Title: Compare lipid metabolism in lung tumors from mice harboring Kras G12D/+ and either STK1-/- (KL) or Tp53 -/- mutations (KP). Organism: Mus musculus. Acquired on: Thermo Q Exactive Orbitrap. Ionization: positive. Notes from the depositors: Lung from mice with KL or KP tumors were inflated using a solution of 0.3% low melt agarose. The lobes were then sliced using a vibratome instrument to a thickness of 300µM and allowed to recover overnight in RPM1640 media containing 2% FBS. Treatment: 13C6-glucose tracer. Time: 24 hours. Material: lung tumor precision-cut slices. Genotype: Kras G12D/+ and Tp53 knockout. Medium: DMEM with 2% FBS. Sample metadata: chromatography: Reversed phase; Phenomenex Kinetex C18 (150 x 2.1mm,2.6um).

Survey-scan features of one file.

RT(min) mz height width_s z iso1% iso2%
16.56 905.749 4.6e6 25 - - -
16.56 841.765 2.2e6 24 - - -
16.56 538.528 1.4e6 25 - - -
16.56 957.787 1.3e6 55 - - -
16.56 870.791 6.2e5 21 - - -
16.57 928.796 3.1e6 18 1 74 -
16.57 578.523 1.3e6 46 - - -
16.57 1786.580 8.3e5 19 - - -
16.57 1784.495 8.2e5 10 1 137 68
16.57 865.755 6.9e5 18 - - -
16.58 974.730 1.2e6 12 - - -
16.58 968.823 9.6e5 9 1 54 -
16.59 978.761 3.3e6 17 - - -
16.59 842.768 1.4e6 25 - - -
16.59 993.733 1.2e6 14 - - -
16.59 970.845 6.2e5 9 - - -
16.60 546.525 3.3e6 6 1 38 -
16.60 529.498 3.2e6 7 1 41 -
16.61 935.838 8.5e5 20 - - -
16.62 977.758 4.9e6 17 - - -
16.62 917.828 1.6e6 21 - - -
16.62 967.821 1.5e6 9 - - -
16.62 973.726 1.4e6 21 - - -
16.62 891.781 1.2e6 18 - - -
16.62 585.524 9.1e5 22 - - -
16.62 992.710 7.0e5 10 - - -
16.62 843.772 6.3e5 19 - - -
16.63 976.736 2.2e6 21 - - -
16.63 809.491 9.4e5 7 1 66 -
16.64 813.685 2.0e6 4 1 82 -
16.64 979.763 1.4e6 14 - - -
16.64 650.645 7.9e5 5 - - -
16.64 628.624 7.7e5 7 1 53 -
16.64 816.704 7.7e5 5 - - -
16.65 865.699 1.0e6 13 1 32 -
16.65 894.792 8.3e5 20 - - -
16.65 927.759 6.7e5 24 - - -
16.66 749.691 9.2e5 16 1 60 -
16.66 936.840 7.2e5 13 1 66 -
16.67 907.773 6.2e6 39 1 49 -
16.67 885.673 1.1e6 11 1 69 -
16.67 918.830 1.0e6 15 - - -
16.67 675.605 8.1e5 16 - - -
16.67 638.587 8.0e5 9 1 52 -
16.67 944.840 7.7e5 22 1 66 -
16.67 611.598 6.5e5 7 - - -
16.68 863.692 4.8e6 13 1 70 -
16.68 913.805 1.2e6 17 - - -
16.68 958.792 9.4e5 18 - - -
16.69 947.847 7.4e5 24 - - -
16.69 865.805 4.2e6 21 1 43 -
16.69 856.740 1.2e6 25 1 62 -
16.70 680.691 4.7e6 8 1 50 29
16.70 933.764 1.3e6 11 1 59 -
16.70 923.746 1.3e6 23 - - -
16.71 1048.834 6.2e5 12 - - -
16.73 922.785 9.5e5 8 - - -
16.74 955.794 2.7e6 25 - - -
16.74 1022.799 1.2e6 12 - - -
16.74 930.791 6.3e5 7 - - -
16.75 859.750 1.1e6 15 - - -
16.76 842.805 5.4e6 15 1 34 -
16.76 748.688 3.2e6 20 - - -
16.76 902.721 1.8e6 21 - - -
16.76 1480.027 1.3e6 9 - - -
16.76 1019.788 1.3e6 12 - - -
16.76 1502.009 8.7e5 10 1 80 49
16.76 752.640 7.6e5 12 - - -
16.76 870.823 6.9e5 13 - - -
16.76 1021.796 1.9e6 10 - - -
16.76 1497.054 1.6e6 9 1 103 49
16.76 986.853 8.6e5 15 1 72 -
16.77 914.816 1.8e6 27 - - -
16.77 627.535 1.2e6 10 1 53 -
16.77 751.636 9.7e5 14 - - -
16.77 696.650 8.7e5 7 1 54 -
16.78 954.791 4.7e6 24 - - -
16.78 1481.030 1.2e6 9 1 52 -
16.78 956.798 1.0e6 26 - - -
16.78 1029.866 8.4e5 5 - - -
16.78 670.650 7.8e5 6 1 53 -
16.78 860.753 6.4e5 19 1 36 -
16.78 1049.836 6.3e5 9 - - -
16.79 1018.785 1.7e6 13 - - -
16.79 725.694 9.5e5 7 - - -
16.80 572.540 7.4e5 7 1 50 -
16.81 535.508 6.2e5 20 1 48 -
16.82 830.760 2.5e6 20 - - -
16.82 505.498 6.4e5 9 - - -
16.85 899.711 1.2e6 12 - - -
16.85 522.525 8.9e5 8 1 54 -
16.86 932.806 4.0e6 23 1 72 -
16.86 692.692 1.6e6 8 - - -
16.86 674.681 1.2e6 9 1 54 -
16.86 642.618 8.8e5 16 - - -
16.87 647.574 1.7e6 17 1 49 -
16.88 926.721 1.3e6 15 1 63 -
16.88 945.732 1.1e6 10 - - -
16.88 986.911 9.9e5 16 - - -
16.88 883.754 8.2e5 9 - - -
16.88 965.700 7.5e5 16 - - -
16.89 916.807 2.2e6 17 - - -
16.89 831.763 1.5e6 25 - - -
16.89 693.695 9.6e5 6 1 37 -
16.90 878.798 6.8e6 21 - - -
16.91 900.772 6.5e5 3 - - -
16.92 915.819 1.3e6 24 - - -
16.92 905.800 1.3e6 13 - - -
16.92 889.806 9.1e5 5 - - -
16.92 946.844 7.1e5 29 - - -
16.93 575.503 2.9e6 23 - - -
16.93 923.710 1.1e6 16 - - -
16.93 813.685 1.0e6 4 - - -
16.95 895.715 4.9e6 22 - - -
16.95 1736.493 1.3e6 13 1 108 75
16.96 882.751 1.7e6 20 - - -
16.96 722.666 1.2e6 12 - - -
16.96 824.749 1.2e6 7 1 56 -
16.96 949.726 3.4e6 30 1 67 29
16.96 904.796 2.7e6 20 - - -
16.96 941.827 2.2e6 17 1 57 -
16.96 938.817 1.9e6 24 1 75 -
16.96 917.810 1.2e6 16 - - -
16.96 983.864 1.1e6 23 - - -
16.96 836.753 7.9e5 29 1 36 -
16.97 577.519 2.9e6 53 - - -
16.97 833.743 2.1e6 26 1 46 -
16.97 878.719 1.8e6 29 - - -
16.97 1731.538 1.5e6 12 - - -
16.97 1733.546 1.1e6 14 - - -
16.98 576.507 1.6e6 17 1 15 -
16.98 817.765 9.9e5 17 - - -
16.98 891.685 9.2e5 10 - - -
16.98 687.628 7.7e5 8 - - -
16.99 836.798 3.0e6 21 - - -
16.99 857.761 9.8e5 17 1 73 -
16.99 723.669 8.3e5 8 - - -
16.99 760.644 7.9e5 8 - - -
17.00 832.739 4.1e6 28 - - -
17.00 887.787 3.6e6 25 1 31 -
17.00 896.719 2.9e6 22 1 33 -
17.00 835.750 2.6e6 28 - - -
17.00 1732.542 2.1e6 16 - - -
17.00 815.794 1.6e6 13 - - -
17.00 910.767 8.4e5 8 - - -
17.00 839.808 6.5e5 5 - - -
17.00 851.762 6.4e5 12 - - -
17.00 1027.851 6.4e5 16 - - -
17.01 813.787 1.5e6 15 - - -
17.03 821.814 9.3e5 14 - - -
17.03 918.813 8.5e5 19 - - -
17.03 1026.845 7.2e5 40 - - -
17.04 809.773 3.7e6 15 1 44 51
17.04 909.731 3.0e6 17 - - -
17.04 906.755 2.3e6 16 1 44 -
17.04 720.656 2.3e6 17 - - -
17.04 838.777 2.3e6 19 - - -
17.04 814.790 9.6e5 14 - - -
17.04 1431.016 8.9e5 12 - - -
17.05 886.785 5.6e6 26 - - -
17.05 647.503 2.1e6 20 - - -
17.06 689.606 2.5e6 14 1 30 -
17.06 837.801 2.4e6 24 1 48 -
17.06 739.655 1.4e6 10 1 47 31
17.06 817.800 1.4e6 13 1 71 88
17.06 1447.039 1.1e6 11 - - -
17.06 816.798 9.9e5 12 - - -
17.06 803.692 8.9e5 23 - - -
17.06 523.472 6.2e5 19 - - -
17.07 805.760 4.6e6 20 1 71 94
17.07 909.763 2.1e6 23 - - -
17.07 850.759 8.1e5 13 - - -
17.08 801.747 4.5e6 19 1 76 101
17.08 799.679 1.6e6 25 - - -
17.08 822.736 9.4e5 13 - - -
17.08 736.645 8.5e5 9 - - -
17.08 879.810 6.9e5 3 - - -
17.09 910.735 2.0e6 16 1 30 -
17.09 839.780 6.9e5 21 - - -
17.10 998.797 1.6e6 26 - - -
17.10 802.688 1.5e6 27 - - -
17.10 818.723 1.3e6 20 1 53 -
17.10 723.605 1.2e6 18 1 66 -
17.10 889.668 7.6e5 15 - - -
17.10 883.789 5.1e6 14 1 28 39
17.10 994.786 5.0e6 20 1 79 32
17.10 688.603 4.3e6 14 - - -
17.10 873.696 3.0e6 16 - - -
17.10 808.770 2.2e6 26 - - -
17.10 891.819 2.0e6 40 - - -
17.10 561.524 1.9e6 25 1 44 -
17.10 839.746 1.4e6 24 - - -
17.10 895.830 1.1e6 19 - - -
17.10 888.807 9.7e5 14 - - -
17.10 648.507 9.2e5 15 1 34 -
17.10 1448.042 8.8e5 10 - - -
17.10 573.488 8.4e5 26 - - -
17.11 877.769 6.1e6 14 1 72 110
17.11 1006.861 1.1e6 49 - - -
17.11 800.682 9.2e5 25 - - -
